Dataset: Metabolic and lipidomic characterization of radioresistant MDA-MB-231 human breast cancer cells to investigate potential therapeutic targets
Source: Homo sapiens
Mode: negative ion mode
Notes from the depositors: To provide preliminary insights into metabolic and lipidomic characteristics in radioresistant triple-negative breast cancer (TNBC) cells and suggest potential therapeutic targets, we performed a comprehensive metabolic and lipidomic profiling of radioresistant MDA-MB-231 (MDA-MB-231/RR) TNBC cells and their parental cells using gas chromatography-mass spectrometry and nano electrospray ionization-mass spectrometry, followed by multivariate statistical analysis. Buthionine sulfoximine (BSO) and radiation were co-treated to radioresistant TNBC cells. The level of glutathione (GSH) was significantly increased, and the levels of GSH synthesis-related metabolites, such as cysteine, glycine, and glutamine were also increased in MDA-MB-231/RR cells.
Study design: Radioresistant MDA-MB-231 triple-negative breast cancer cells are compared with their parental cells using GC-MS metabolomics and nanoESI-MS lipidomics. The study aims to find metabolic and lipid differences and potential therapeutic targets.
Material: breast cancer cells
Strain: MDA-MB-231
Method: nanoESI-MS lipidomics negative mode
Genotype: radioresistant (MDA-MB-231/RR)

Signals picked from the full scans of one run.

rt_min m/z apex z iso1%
0.03 561.8 7.9e3 - -
0.03 564.6 9.4e3 - -
0.04 616.0 7.8e3 - -
0.05 785.6 1.1e4 - -
0.05 565.0 1.2e4 - -
0.05 584.3 1.0e4 - -
0.06 537.2 9.9e3 - -
0.06 610.4 8.0e3 - -
0.06 564.1 1.2e4 - -
0.08 807.2 8.7e3 - -
0.08 586.7 8.2e3 - -
0.09 787.6 1.0e4 - -
0.09 785.4 8.2e3 - -
0.09 885.5 7.5e3 - -
0.09 562.5 9.9e3 - -
0.09 536.6 9.1e3 - -
0.09 885.6 8.3e3 - -
0.10 788.4 1.3e4 - -
0.10 562.1 9.7e3 - -
0.10 594.3 1.1e4 - -
0.10 565.3 1.1e4 - -
0.11 536.9 1.1e4 - -
0.11 563.1 1.6e4 - -
0.11 584.5 1.4e4 - -
0.11 535.0 8.2e3 - -
0.12 566.1 9.1e3 - -
0.14 759.9 8.2e3 - -
0.14 610.1 7.5e3 - -
0.15 586.0 8.2e3 - -
0.15 807.6 8.2e3 - -
0.15 586.3 9.3e3 - -
0.16 786.2 1.3e4 - -
0.16 563.0 1.7e4 - -
0.16 787.6 1.2e4 - -
0.16 788.5 1.3e4 1 57
0.17 537.1 1.3e4 - -
0.17 584.1 8.4e3 - -
0.17 561.0 7.5e3 - -
0.17 564.0 1.2e4 - -
0.17 562.6 1.2e4 - -
0.17 584.4 1.1e4 - -
0.17 885.6 9.3e3 - -
0.17 718.6 7.4e3 - -
0.17 594.1 1.3e4 - -
0.17 585.8 1.2e4 - -
0.18 577.9 7.4e3 - -
0.18 535.2 9.1e3 - -
0.18 566.1 8.7e3 - -
0.19 536.8 1.1e4 1 28
0.19 760.1 8.8e3 - -
0.19 562.9 1.7e4 - -
0.19 562.2 7.9e3 - -
0.19 584.8 1.5e4 - -
0.19 565.3 1.2e4 - -
0.20 586.8 8.7e3 1 58
0.20 608.0 8.7e3 - -
0.21 808.0 8.4e3 - -
0.21 585.4 9.9e3 - -
0.21 583.0 8.6e3 - -
0.21 561.8 8.3e3 - -
0.21 616.0 7.8e3 - -
0.21 759.7 7.6e3 - -
0.21 760.2 9.2e3 - -
0.21 578.1 7.5e3 - -
0.21 565.1 1.3e4 1 59
0.21 586.9 9.2e3 - -
0.21 535.4 8.2e3 - -
0.22 583.9 9.1e3 - -
0.23 564.9 1.4e4 - -
0.23 582.9 7.4e3 - -
0.23 585.0 1.6e4 - -
0.23 616.0 8.6e3 - -
0.23 564.1 1.3e4 - -
0.23 537.2 1.0e4 1 53
0.23 787.6 8.8e3 - -
0.23 586.6 8.4e3 - -
0.24 585.2 1.2e4 - -
0.24 534.8 8.1e3 - -
0.24 787.5 8.3e3 - -
0.25 564.6 9.2e3 - -
0.25 594.3 1.0e4 - -
0.25 562.4 8.4e3 - -
0.25 788.3 1.2e4 1 61
0.25 886.0 7.4e3 - -
0.26 608.2 8.4e3 - -
0.26 885.5 8.2e3 1 56
0.26 566.0 7.7e3 - -
0.27 537.1 1.3e4 - -
0.27 561.9 9.6e3 - -
0.27 808.1 7.4e3 - -
0.28 787.7 1.1e4 - -
0.28 584.4 1.2e4 - -
0.28 786.7 1.0e4 - -
0.28 563.9 1.2e4 - -
0.28 594.3 1.1e4 - -
0.28 885.6 9.3e3 - -
0.28 807.7 8.4e3 - -
0.29 585.8 9.1e3 - -
0.29 566.2 9.0e3 1 54
0.29 535.0 8.9e3 - -
0.29 747.6 8.8e3 1 58
0.30 578.1 7.5e3 - -
0.30 565.0 1.4e4 - -
0.30 536.2 7.7e3 - -
0.31 609.1 7.9e3 - -
0.31 562.2 9.2e3 - -
0.31 788.7 9.6e3 - -
0.31 596.2 9.4e3 - -
0.31 807.4 8.4e3 - -
0.31 563.1 1.7e4 - -
0.32 610.1 8.0e3 - -
0.32 537.0 1.3e4 - -
0.32 587.2 7.9e3 - -
0.32 594.1 1.2e4 - -
0.32 760.5 8.5e3 - -
0.33 785.4 1.0e4 - -
0.33 760.1 9.4e3 - -
0.33 585.9 1.2e4 - -
0.33 562.1 9.6e3 - -
0.33 566.1 8.2e3 - -
0.34 564.2 1.4e4 - -
0.34 584.7 1.3e4 - -
0.34 747.6 7.6e3 - -
0.35 565.1 1.3e4 - -
0.35 561.2 7.4e3 - -
0.35 807.8 8.7e3 - -
0.35 610.4 8.0e3 - -
0.36 787.6 9.3e3 - -
0.36 787.8 1.2e4 - -
0.36 564.0 1.2e4 - -
0.36 535.1 9.1e3 - -
0.37 537.3 1.0e4 - -
0.37 786.3 1.3e4 - -
0.37 586.6 9.0e3 - -
0.37 788.4 1.3e4 - -
0.37 561.9 9.0e3 - -
0.37 608.7 7.3e3 - -
0.38 885.5 1.0e4 - -
0.38 595.1 7.6e3 - -
0.38 566.4 7.4e3 - -
0.38 586.6 7.3e3 1 60
0.39 759.8 8.1e3 - -
0.39 564.1 1.4e4 - -
0.39 566.1 9.2e3 - -
0.39 807.4 7.9e3 - -
0.40 582.7 8.0e3 - -
0.40 566.0 8.6e3 - -
0.41 535.1 8.9e3 - -
0.41 536.6 8.3e3 - -
0.41 578.1 7.6e3 - -
0.41 584.6 1.5e4 - -
0.41 594.3 1.0e4 - -
0.41 564.0 1.3e4 - -
0.41 785.7 1.3e4 - -
0.41 564.8 1.2e4 - -
0.41 562.5 1.2e4 - -
0.41 616.0 8.7e3 1 45
0.41 563.4 1.4e4 - -
0.41 718.6 7.4e3 - -
0.42 537.0 1.2e4 - -
0.42 584.3 1.1e4 - -
0.42 561.1 8.3e3 - -
0.42 785.3 9.5e3 - -
0.42 789.4 7.9e3 - -
0.42 608.2 7.3e3 - -
0.42 747.6 7.6e3 - -
0.43 587.1 9.4e3 - -
0.43 807.4 8.1e3 - -
0.43 785.8 1.4e4 - -
0.43 594.2 1.2e4 - -
0.44 537.3 9.1e3 - -
0.44 748.6 7.3e3 - -
0.44 566.1 9.1e3 - -
0.44 584.7 1.4e4 - -
0.44 610.8 7.4e3 - -
0.44 718.5 7.4e3 - -
0.45 561.1 7.4e3 - -
0.45 566.3 7.9e3 - -
0.45 562.7 1.4e4 - -
0.45 565.4 1.1e4 - -
0.45 585.8 8.6e3 - -
0.46 786.8 1.2e4 - -
0.46 610.6 8.7e3 - -
0.46 594.3 1.3e4 1 44
0.47 786.1 1.6e4 - -
0.47 561.7 7.8e3 - -
0.47 885.5 1.1e4 - -
0.47 718.6 8.4e3 1 73
0.48 807.2 7.9e3 - -
0.48 612.9 7.6e3 - -
0.48 596.1 8.3e3 1 53
0.48 562.7 1.3e4 - -
0.48 585.0 1.6e4 - -
0.48 785.9 1.4e4 - -
0.48 808.0 9.7e3 - -
0.48 561.4 8.4e3 - -
0.48 611.9 7.3e3 - -
0.49 584.1 9.4e3 - -
0.49 747.6 8.5e3 1 60
0.49 536.1 7.3e3 - -
